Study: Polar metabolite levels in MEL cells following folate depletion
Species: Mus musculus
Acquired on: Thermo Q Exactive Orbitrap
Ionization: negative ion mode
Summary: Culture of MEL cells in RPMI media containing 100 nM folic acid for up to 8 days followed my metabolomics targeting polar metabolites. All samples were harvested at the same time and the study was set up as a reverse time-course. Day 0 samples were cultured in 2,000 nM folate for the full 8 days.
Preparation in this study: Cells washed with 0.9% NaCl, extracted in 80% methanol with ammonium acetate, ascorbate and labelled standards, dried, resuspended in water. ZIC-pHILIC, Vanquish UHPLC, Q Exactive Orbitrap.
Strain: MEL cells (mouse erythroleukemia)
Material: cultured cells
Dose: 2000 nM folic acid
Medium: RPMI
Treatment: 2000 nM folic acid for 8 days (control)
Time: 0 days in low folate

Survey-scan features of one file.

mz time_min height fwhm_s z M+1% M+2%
301.159 2.04 1.4e5 17 - - -
178.067 2.04 1.3e5 7 - - -
471.263 2.04 1.0e5 22 - - -
285.135 2.04 6.8e4 19 - - -
833.617 2.04 4.5e4 44 - - -
283.192 2.06 3.9e5 13 - - -
232.925 2.06 2.2e5 16 - - -
341.282 2.06 1.6e5 13 - - -
170.119 2.06 1.4e5 16 - - -
343.214 2.06 1.4e5 13 - - -
199.044 2.06 1.3e5 7 - - -
169.124 2.06 1.2e5 22 - - -
227.130 2.06 9.7e4 23 - - -
239.093 2.06 9.5e4 16 - - -
279.125 2.06 5.0e4 12 - - -
139.077 2.06 4.6e4 19 - - -
141.093 2.09 2.5e5 13 - - -
89.043 2.09 1.8e5 9 - - -
256.102 2.09 1.2e5 13 - - -
244.096 2.09 8.0e4 6 - - -
195.103 2.09 7.6e4 12 - - -
258.172 2.09 7.5e4 12 - - -
283.120 2.09 5.8e4 14 - - -
277.157 2.11 1.2e5 9 - - -
273.099 2.11 9.7e4 13 - - -
298.276 2.11 8.5e4 19 - - -
145.124 2.11 7.1e4 6 - - -
148.953 2.11 6.7e4 7 - - -
173.010 2.11 5.7e4 12 - - -
524.245 2.14 1.2e5 9 - - -
257.104 2.14 9.7e4 16 - - -
958.525 2.14 8.0e4 25 - - -
425.233 2.14 7.6e4 16 - - -
765.529 2.14 7.4e4 35 - - -
167.108 2.14 6.7e4 22 - - -
243.172 2.16 5.2e5 7 - - -
431.231 2.16 4.1e5 6 - - -
170.029 2.16 3.5e5 7 - - -
279.082 2.16 2.9e5 6 - - -
360.240 2.16 2.3e5 7 - - -
164.095 2.16 1.4e5 7 - - -
339.141 2.16 1.4e5 9 - - -
213.114 2.16 1.3e5 12 - - -
211.098 2.16 1.1e5 47 - - -
229.109 2.16 1.1e5 9 - - -
481.267 2.16 1.0e5 10 - - -
269.177 2.16 9.3e4 10 - - -
300.159 2.16 6.7e4 6 - - -
183.005 2.16 6.7e4 6 - - -
514.326 2.16 6.5e4 6 - - -
281.177 2.16 6.1e4 19 - - -
259.120 2.16 6.0e4 20 - - -
341.197 2.16 5.3e4 7 - - -
338.133 2.16 4.9e4 6 - - -
380.259 2.16 4.8e4 6 - - -
111.045 2.18 4.5e5 6 - - -
344.037 2.18 3.8e5 7 - - -
453.236 2.18 3.6e5 7 1 22 -
315.183 2.18 3.5e5 4 - - -
127.077 2.18 3.4e5 6 - - -
152.535 2.18 2.2e5 12 - - -
145.087 2.18 2.2e5 6 - - -
183.103 2.18 2.1e5 9 - - -
187.134 2.18 1.9e5 6 - - -
237.077 2.18 1.9e5 7 - - -
199.098 2.18 1.7e5 17 - - -
159.103 2.18 1.5e5 14 - - -
179.035 2.18 1.5e5 7 - - -
487.651 2.18 1.3e5 6 - - -
187.098 2.18 1.2e5 16 - - -
514.674 2.18 1.2e5 9 - - -
501.667 2.18 1.1e5 7 - - -
376.227 2.18 1.1e5 9 - - -
243.124 2.18 1.1e5 14 - - -
257.140 2.18 1.0e5 9 - - -
175.098 2.18 9.7e4 6 - - -
287.115 2.18 8.3e4 14 - - -
344.539 2.18 7.9e4 7 - - -
255.161 2.18 7.7e4 26 - - -
243.088 2.18 7.4e4 10 - - -
315.146 2.18 7.4e4 14 - - -
275.151 2.18 7.1e4 9 - - -
163.077 2.18 7.0e4 17 - - -
245.140 2.18 6.9e4 10 - - -
152.072 2.18 6.8e4 17 - - -
165.093 2.18 6.5e4 25 - - -
197.083 2.18 6.4e4 20 - - -
125.061 2.18 6.3e4 9 - - -
287.151 2.18 6.2e4 20 - - -
167.072 2.18 5.5e4 6 - - -
183.067 2.18 5.0e4 12 - - -
671.469 2.18 3.8e4 32 - - -
241.145 2.21 5.7e5 6 - - -
216.071 2.21 5.3e5 6 - - -
214.146 2.21 2.7e5 6 - - -
261.135 2.21 2.4e5 6 - - -
174.060 2.21 2.2e5 4 - - -
229.156 2.21 1.9e5 7 - - -
215.093 2.21 1.8e5 7 - - -
149.061 2.21 1.5e5 7 - - -
381.125 2.21 1.5e5 7 - - -
169.088 2.21 1.3e5 43 - - -
309.103 2.21 1.3e5 6 - - -
236.093 2.21 1.3e5 6 - - -
227.093 2.21 1.2e5 20 - - -
135.046 2.21 1.0e5 48 - - -
170.083 2.21 9.1e4 48 - - -
213.078 2.21 7.7e4 26 - - -
194.083 2.21 6.3e4 16 - - -
217.109 2.21 6.2e4 16 - - -
313.131 2.21 5.9e4 14 - - -
106.041 2.23 3.7e5 9 - - -
107.037 2.23 3.5e5 6 - - -
171.067 2.23 2.5e5 88 - - -
148.052 2.23 2.4e5 6 - - -
145.052 2.23 2.4e5 6 - - -
121.052 2.23 2.4e5 6 - - -
163.063 2.23 2.1e5 7 - - -
159.068 2.23 1.9e5 6 - - -
109.041 2.23 1.9e5 14 - - -
136.052 2.23 1.5e5 6 - - -
175.063 2.23 1.5e5 6 - - -
189.079 2.23 1.3e5 6 - - -
173.083 2.23 1.1e5 13 - - -
198.079 2.23 1.1e5 6 - - -
120.057 2.23 1.0e5 9 - - -
201.078 2.23 9.8e4 20 - - -
186.079 2.23 9.6e4 7 - - -
203.094 2.23 7.0e4 6 - - -
124.052 2.23 5.9e4 10 - - -
460.178 2.23 5.4e4 9 - - -
199.062 2.23 5.4e4 77 - - -
432.183 2.23 4.6e4 15 - - -
243.161 2.23 4.4e4 10 - - -
120.973 2.26 6.8e4 77 - - -
306.078 2.26 5.8e4 32 - - -
146.025 2.28 6.0e4 38 - - -
193.109 2.30 6.2e4 19 - - -
154.960 2.30 4.1e4 124 - - -
834.627 2.30 3.7e4 71 - - -
128.072 2.30 3.6e4 45 - - -
209.031 2.30 2.5e4 6 - - -
130.059 2.33 5.1e5 20 - - -
795.562 2.33 2.7e4 7 - - -
421.228 2.33 2.6e4 10 - - -
808.605 2.35 4.6e4 57 - - -
279.125 2.35 3.4e4 110 - - -
129.051 2.38 4.2e4 13 - - -
874.625 2.38 3.4e4 26 - - -
144.046 2.38 3.0e4 7 - - -
111.057 2.40 3.3e4 13 - - -
127.898 2.40 3.3e4 29 - - -
471.263 2.40 3.1e4 25 - - -
152.036 2.40 3.1e4 15 - - -
105.056 2.40 3.0e4 10 - - -
132.049 2.40 2.5e4 15 - - -
116.940 2.40 2.4e4 13 - - -
112.986 2.43 2.7e5 19 - - -
214.964 2.43 1.7e5 12 - - -
199.008 2.43 1.6e5 16 - - -
764.523 2.43 1.2e5 29 - - -
203.003 2.43 1.1e5 10 - - -
823.587 2.43 3.2e4 35 - - -
170.102 2.43 2.8e4 17 - - -
114.936 2.45 1.9e5 9 - - -
225.161 2.45 6.9e4 20 - - -
125.900 2.45 6.0e4 22 - - -
113.061 2.45 5.6e4 46 - - -
166.015 2.45 3.9e4 22 - - -
217.956 2.45 3.8e4 9 - - -
764.571 2.45 3.4e4 16 - - -
141.056 2.45 3.2e4 15 - - -
778.531 2.45 2.9e4 19 - - -
788.530 2.45 2.6e4 22 - - -
153.031 2.45 2.5e4 13 - - -
164.036 2.47 5.7e4 25 - - -
202.055 2.47 5.4e4 32 - - -
349.243 2.47 4.8e4 190 - - -
168.031 2.47 4.1e4 16 - - -
134.865 2.47 4.0e4 54 - - -
780.578 2.47 3.5e4 38 - - -
307.156 2.47 3.2e4 39 - - -
884.545 2.47 3.0e4 12 - - -
688.498 2.47 2.9e4 32 - - -
454.319 2.50 9.0e4 39 1 33 -
83.025 2.50 4.3e4 166 - - -
239.093 2.50 3.0e4 35 - - -
167.072 2.50 2.9e4 10 - - -
151.040 2.52 2.4e5 13 - - -
245.104 2.52 7.5e4 35 - - -
172.992 2.52 5.9e4 7 - - -
247.065 2.52 4.4e4 23 - - -
195.067 2.52 3.5e4 10 - - -
122.033 2.52 2.7e4 17 - - -
149.001 2.55 2.5e5 10 1 16 -
137.025 2.55 9.1e4 20 - - -
281.152 2.55 6.2e4 146 - - -
197.969 2.55 5.4e4 17 - - -
214.073 2.55 4.4e4 9 - - -
179.012 2.55 3.9e4 7 - - -
460.332 2.55 3.7e4 126 - - -
795.561 2.55 3.4e4 23 - - -
241.120 2.55 2.8e4 9 - - -
154.051 2.55 2.8e4 16 - - -
138.020 2.57 1.2e5 15 - - -
206.083 2.57 7.2e4 35 - - -
873.678 2.57 4.2e4 54 - - -
200.174 2.57 3.0e4 19 - - -
193.088 2.57 2.9e4 50 - - -
232.925 2.60 5.5e5 7 - - -
132.057 2.60 1.5e5 9 - - -
154.948 2.60 1.5e5 10 - - -
180.034 2.60 1.3e5 15 - - -
194.940 2.60 1.3e5 12 - - -
109.942 2.60 4.7e4 155 - - -
93.002 2.60 4.0e4 9 - - -
240.100 2.60 3.7e4 20 - - -
185.112 2.60 2.9e4 12 - - -
136.052 2.60 2.7e4 19 - - -
114.937 2.62 2.2e5 9 - - -
74.991 2.62 1.3e5 9 - - -
159.030 2.62 7.8e4 22 - - -
187.062 2.62 7.5e4 39 - - -
82.954 2.62 3.8e4 115 - - -
136.943 2.62 3.6e4 158 - - -
381.233 2.62 2.4e4 25 - - -
92.022 2.64 1.1e5 13 - - -
172.098 2.64 7.2e4 41 - - -
241.073 2.64 4.3e4 29 - - -
154.037 2.64 2.9e4 53 - - -
355.066 2.64 2.8e4 10 - - -
226.109 2.64 2.7e4 10 - - -
235.135 2.64 2.7e4 34 - - -
125.900 2.67 6.6e4 22 - - -
184.098 2.67 4.4e4 33 - - -
341.162 2.67 2.4e4 16 - - -
131.072 2.69 2.0e5 49 - - -
160.044 2.69 1.3e5 25 - - -
165.056 2.69 3.8e4 16 - - -
249.023 2.69 3.8e4 10 - - -
149.082 2.69 3.6e4 9 - - -
313.240 2.69 2.6e4 38 - - -
204.125 2.72 5.3e5 16 1 11 -
232.925 2.72 3.6e5 6 - - -
371.061 2.72 2.1e5 19 1 25 -
220.066 2.72 9.3e4 28 - - -
296.083 2.72 4.7e4 16 - - -
263.166 2.72 2.8e4 23 - - -
313.080 2.72 2.7e4 19 - - -
268.237 2.72 2.5e4 17 - - -
241.182 2.72 2.5e4 23 - - -
206.013 2.74 7.4e4 19 - - -
211.062 2.74 2.6e4 20 - - -
167.072 2.74 2.5e4 22 - - -
134.048 2.77 4.3e5 20 1 6 -
114.937 2.77 2.2e5 9 - - -
181.992 2.77 1.7e5 12 - - -
293.152 2.77 3.5e4 44 - - -
179.072 2.77 3.2e4 18 - - -
204.089 2.77 2.8e4 26 - - -
206.164 2.77 2.8e4 10 - - -
181.088 2.77 2.6e4 42 - - -
116.940 2.77 2.4e4 20 - - -
144.112 2.77 2.4e4 50 - - -
273.092 2.79 7.6e4 39 - - -
254.068 2.79 3.5e4 9 - - -
111.057 2.79 2.9e4 34 - - -
223.029 2.79 2.6e4 28 - - -
229.072 2.81 3.0e4 26 - - -
177.093 2.81 2.6e4 23 - - -
114.937 2.84 2.2e5 15 - - -
144.031 2.84 2.0e5 23 - - -
72.009 2.84 1.1e5 9 - - -
233.104 2.84 7.3e4 42 - - -
289.094 2.84 7.3e4 18 - - -
192.067 2.84 6.2e4 23 - - -
156.953 2.84 2.9e4 35 - - -
740.526 2.84 2.5e4 20 - - -
252.074 2.84 2.4e4 13 - - -
188.093 2.86 6.9e4 34 - - -
356.173 2.86 5.7e4 70 - - -
309.281 2.86 2.9e4 57 - - -
215.057 2.86 2.5e4 16 - - -
234.151 2.86 2.3e4 18 - - -
115.040 2.89 3.5e5 20 1 6 -
297.172 2.89 2.8e4 22 - - -
228.994 2.89 2.8e4 20 - - -
215.141 2.89 2.5e4 9 - - -
310.177 2.89 2.5e4 19 - - -
192.043 2.91 5.3e4 19 - - -
210.114 2.91 3.6e4 58 - - -
207.140 2.91 3.5e4 152 - - -
200.174 2.91 2.9e4 13 - - -
213.114 2.91 2.8e4 25 - - -
138.056 2.91 2.6e4 10 - - -
293.140 2.91 2.5e4 12 - - -
140.072 2.94 4.3e4 107 - - -
141.020 2.94 4.2e4 25 - - -
316.027 2.94 3.7e4 41 - - -
323.151 2.94 3.6e4 15 - - -
235.954 2.94 3.4e4 72 - - -
120.057 2.94 3.3e4 55 - - -
229.145 2.94 3.0e4 41 - - -
125.025 2.94 2.5e4 57 - - -
671.468 2.94 2.4e4 13 - - -
157.051 2.96 9.8e4 44 - - -
188.987 2.96 5.8e4 10 - - -
307.196 2.96 4.4e4 50 - - -
220.888 2.96 3.9e4 142 - - -
212.166 2.96 3.3e4 42 - - -
385.095 2.96 2.8e4 12 - - -
158.083 2.98 1.6e5 44 - - -
185.046 2.98 4.0e4 39 - - -
180.016 2.98 3.9e4 29 - - -
154.015 2.98 3.7e4 102 - - -
126.020 2.98 3.1e4 32 - - -
91.040 2.98 3.1e4 32 - - -
169.051 2.98 2.7e4 16 - - -
281.177 2.98 2.7e4 22 - - -
166.015 2.98 2.7e4 39 - - -
185.112 2.98 2.6e4 61 - - -
90.028 2.98 2.4e4 12 - - -
134.895 2.98 2.4e4 22 - - -
190.055 3.01 5.4e5 23 1 10 -
310.903 3.01 2.7e5 7 - - -
194.941 3.01 1.7e5 6 - - -
154.948 3.01 1.4e5 10 - - -
173.958 3.01 1.4e5 6 - - -
174.955 3.01 9.5e4 6 - - -
133.087 3.01 9.3e4 19 - - -
125.036 3.01 8.5e4 32 - - -
125.900 3.01 5.0e4 25 - - -
151.052 3.01 3.8e4 67 - - -
108.997 3.01 3.6e4 9 - - -
132.049 3.01 3.4e4 56 - - -
148.052 3.01 2.9e4 12 - - -
96.009 3.01 2.6e4 10 - - -
185.040 3.03 3.9e4 19 - - -
157.015 3.03 3.3e4 7 - - -
149.028 3.06 4.3e4 18 - - -
257.079 3.06 3.5e4 10 - - -
310.879 3.06 3.0e4 41 - - -
98.949 3.08 2.0e5 10 - - -
152.535 3.08 9.1e4 20 - - -
460.178 3.08 4.6e4 22 - - -
247.119 3.08 4.1e4 32 - - -
141.056 3.08 3.2e4 61 - - -
95.986 3.08 3.0e4 12 - - -
153.093 3.08 2.6e4 15 - - -
243.161 3.08 2.6e4 18 - - -
209.083 3.08 2.4e4 9 - - -
100.946 3.11 8.3e4 10 - - -
142.958 3.11 3.1e4 9 - - -
105.056 3.13 8.1e4 10 - - -
146.966 3.13 6.2e4 98 - - -
432.183 3.13 4.9e4 16 - - -
85.066 3.13 4.8e4 19 - - -
215.104 3.13 3.2e4 29 - - -
170.102 3.13 2.9e4 32 - - -
201.125 3.15 6.7e4 29 - - -
156.997 3.15 5.0e4 12 - - -
95.025 3.15 4.4e4 13 - - -
133.992 3.15 3.4e4 9 - - -
82.041 3.15 2.3e4 31 - - -
205.036 3.18 3.2e5 29 1 11 -
186.114 3.18 2.9e5 26 1 15 -
121.077 3.18 3.4e4 15 - - -
252.074 3.18 2.9e4 19 - - -
215.013 3.18 2.8e4 15 - - -
96.978 3.20 4.8e5 138 - - -
161.046 3.20 3.5e5 19 1 7 -
176.021 3.20 1.4e5 12 2 20 -
162.903 3.20 9.7e4 10 - - -
375.032 3.20 7.0e4 15 - - -
164.900 3.20 5.7e4 9 - - -
117.929 3.20 5.2e4 98 - - -
140.036 3.20 3.6e4 197 - - -
215.039 3.20 3.0e4 10 - - -
220.179 3.20 2.8e4 51 - - -
148.953 3.20 2.7e4 19 - - -
317.115 3.20 2.5e4 20 - - -
807.565 3.20 2.3e4 10 - - -
173.046 3.23 1.3e5 16 - - -
169.124 3.23 2.9e4 18 - - -
148.052 3.23 2.7e4 10 - - -
109.077 3.23 2.7e4 10 - - -
172.918 3.23 2.4e4 19 - - -
127.030 3.25 4.1e5 10 - - -
131.035 3.25 1.1e5 34 - - -
113.000 3.25 4.5e4 198 - - -
126.056 3.25 3.9e4 85 - - -
270.216 3.25 2.4e4 15 - - -
250.948 3.28 7.1e4 224 - - -
116.983 3.28 3.2e4 85 - - -
294.905 3.28 3.0e4 9 - - -
176.039 3.30 4.2e5 23 1 8 -
227.105 3.30 4.4e4 34 - - -
150.002 3.30 3.3e4 44 - - -
177.093 3.30 3.0e4 44 - - -
227.166 3.30 2.6e4 21 - - -
